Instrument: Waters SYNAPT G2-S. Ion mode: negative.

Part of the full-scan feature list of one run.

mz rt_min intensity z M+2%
321.582 6.51 3.6e2 - -
321.369 6.51 2.7e2 - -
682.201 6.51 2.5e2 - -
256.155 6.52 4.1e3 - -
427.196 6.52 2.9e3 1 -
495.223 6.52 1.7e3 1 -
419.228 6.52 1.5e3 - -
385.185 6.52 1.4e3 - -
299.055 6.52 1.1e3 - -
116.034 6.52 1.0e3 - -
201.112 6.52 8.9e2 - -
358.999 6.52 8.7e2 - -
295.154 6.52 8.3e2 - -
362.163 6.52 5.7e2 - -
797.143 6.52 4.4e2 - -
321.527 6.52 3.7e2 - -
321.474 6.52 3.5e2 - -
419.011 6.52 2.9e2 - -
467.192 6.54 3.3e3 - -
387.110 6.54 3.2e3 - -
358.132 6.54 1.5e3 - -
345.148 6.54 1.3e3 - -
275.005 6.54 1.0e3 - -
201.022 6.54 8.0e2 - -
437.180 6.54 7.8e2 - -
321.714 6.54 7.6e2 - -
397.146 6.54 6.6e2 - -
673.107 6.54 6.3e2 - -
349.202 6.54 6.2e2 - -
181.123 6.54 5.3e2 - -
321.659 6.54 5.0e2 - -
388.179 6.54 4.3e2 - -
313.164 6.54 3.7e2 - -
321.766 6.54 3.6e2 - -
328.115 6.54 3.5e2 - -
200.985 6.54 3.3e2 - -
321.608 6.54 3.2e2 - -
321.091 6.54 3.2e2 - -
401.180 6.56 4.3e3 - -
245.048 6.56 2.4e3 1 -
319.048 6.56 1.7e3 1 -
475.087 6.56 9.5e2 - -
327.107 6.56 8.0e2 - -
440.993 6.56 7.4e2 - -
695.085 6.56 6.6e2 - -
344.027 6.56 6.5e2 - -
393.190 6.56 4.3e2 - -
373.183 6.56 4.1e2 - -
323.149 6.56 3.0e2 - -
307.164 6.56 2.6e2 - -
403.233 6.58 1.4e3 - -
236.092 6.58 8.8e2 - -
421.188 6.58 6.3e2 - -
403.198 6.58 4.4e2 - -
225.149 6.59 4.7e3 - -
317.159 6.59 4.6e3 - -
376.142 6.59 3.8e3 1 -
413.216 6.59 3.2e3 - -
199.133 6.59 1.8e3 - -
162.022 6.59 1.3e3 - -
193.035 6.59 1.2e3 - -
709.249 6.59 9.2e2 - -
373.143 6.59 7.7e2 - -
451.156 6.59 7.5e2 - -
727.202 6.59 7.1e2 - -
455.189 6.59 6.2e2 - -
499.174 6.59 4.4e2 - -
343.140 6.59 4.0e2 - -
693.035 6.59 3.7e2 - -
341.159 6.59 3.5e2 - -
375.198 6.59 3.2e2 - -
296.150 6.59 3.2e2 - -
423.165 6.59 2.9e2 - -
445.242 6.59 2.5e2 - -
227.128 6.62 4.5e3 - -
183.138 6.62 3.2e3 - -
425.181 6.62 2.2e3 1 -
269.139 6.62 1.8e3 - -
384.170 6.62 1.2e3 - -
251.128 6.62 8.6e2 - -
491.151 6.62 7.6e2 - -
206.012 6.62 4.1e2 - -
239.091 6.62 4.0e2 - -
279.159 6.62 3.4e2 - -
359.164 6.62 2.7e2 - -
351.147 6.64 2.8e3 - -
327.216 6.64 2.3e3 - -
225.112 6.64 1.9e3 - -
283.190 6.64 6.2e2 - -
423.205 6.64 5.2e2 - -
270.170 6.66 3.2e3 - -
513.139 6.66 2.4e3 - -
271.154 6.66 1.5e3 - -
297.170 6.66 1.3e3 - -
357.154 6.66 7.6e2 - -
369.121 6.66 7.3e2 - -
404.173 6.66 6.9e2 - -
387.163 6.66 6.6e2 - -
497.238 6.66 4.6e2 - -
293.138 6.66 4.0e2 - -
373.258 6.66 3.1e2 - -
149.060 6.67 2.8e3 1 -
157.123 6.67 2.5e3 - -
356.152 6.67 1.6e3 - -
312.141 6.67 1.2e3 - -
365.159 6.67 1.1e3 - -
275.094 6.67 1.0e3 - -
209.118 6.67 8.8e2 - -
155.107 6.67 6.7e2 - -
273.170 6.67 5.4e2 - -
377.155 6.67 3.8e2 - -
468.951 6.67 3.1e2 - -
379.143 6.69 2.0e3 - -
267.159 6.69 1.4e3 - -
263.127 6.69 1.4e3 - -
955.488 6.69 1.3e3 - -
307.030 6.69 1.2e3 - -
179.107 6.69 6.3e2 - -
153.019 6.69 4.8e2 - -
245.011 6.69 4.1e2 - -
555.039 6.69 4.0e2 - -
339.179 6.69 3.0e2 - -
381.195 6.69 3.0e2 - -
225.055 6.69 2.9e2 - -
362.164 6.69 2.8e2 - -
469.165 6.69 2.6e2 - -
526.036 6.69 2.5e2 - -
222.112 6.71 4.6e3 - -
238.107 6.71 3.3e3 - -
242.175 6.71 2.5e3 - -
417.210 6.71 2.2e3 - -
411.130 6.71 2.1e3 - -
407.171 6.71 5.6e2 - -
720.990 6.71 4.7e2 - -
257.140 6.71 3.3e2 - -
441.084 6.71 3.1e2 - -
352.014 6.71 2.5e2 - -
212.128 6.72 4.1e3 - -
265.143 6.72 2.4e3 - -
305.159 6.72 2.0e3 - -
429.211 6.72 1.3e3 1 -
346.168 6.72 8.3e2 - -
536.251 6.72 3.9e2 - -
307.118 6.72 3.7e2 - -
381.182 6.72 2.8e2 - -
257.175 6.74 1.0e3 - -
225.149 6.74 8.2e2 - -
331.175 6.74 5.8e2 - -
443.226 6.74 4.6e2 - -
339.055 6.74 2.7e2 - -
555.116 6.74 2.6e2 - -
416.989 6.74 2.6e2 - -
416.198 6.76 1.5e3 - -
367.048 6.76 9.9e2 - -
248.128 6.76 6.9e2 - -
451.194 6.76 6.0e2 - -
555.044 6.76 3.3e2 - -
499.177 6.76 2.8e2 - -
251.137 6.76 2.6e2 - -
268.155 6.78 3.9e3 - -
403.233 6.78 3.1e3 1 -
345.155 6.78 1.7e3 - -
217.017 6.78 8.2e2 - -
116.035 6.78 7.8e2 - -
288.089 6.78 6.7e2 - -
239.128 6.78 6.4e2 - -
362.146 6.78 5.7e2 - -
539.248 6.78 4.8e2 - -
301.038 6.78 4.6e2 - -
290.999 6.78 3.1e2 - -
212.128 6.80 3.5e3 - -
363.147 6.80 2.0e3 - -
285.039 6.80 1.6e3 1 -
599.343 6.80 1.4e3 - -
409.186 6.80 1.3e3 - -
509.273 6.80 7.4e2 - -
247.099 6.80 4.7e2 - -
371.207 6.80 4.5e2 - -
388.176 6.80 4.1e2 - -
397.185 6.80 4.1e2 - -
441.211 6.80 4.0e2 - -
411.075 6.80 3.9e2 - -
308.151 6.80 3.3e2 - -
370.984 6.82 1.7e3 1 -
381.191 6.82 8.9e2 - -
215.128 6.82 8.4e2 - -
313.071 6.82 7.7e2 - -
243.032 6.82 7.6e2 - -
383.042 6.82 7.5e2 - -
247.009 6.82 6.2e2 - -
208.097 6.82 5.2e2 - -
386.957 6.82 5.0e2 - -
378.011 6.82 4.2e2 - -
365.196 6.82 4.1e2 - -
527.048 6.82 3.0e2 - -
323.023 6.82 2.8e2 - -
283.024 6.82 2.7e2 - -
341.160 6.84 4.7e3 - -
328.121 6.84 2.6e3 - -
364.996 6.84 2.4e3 1 8
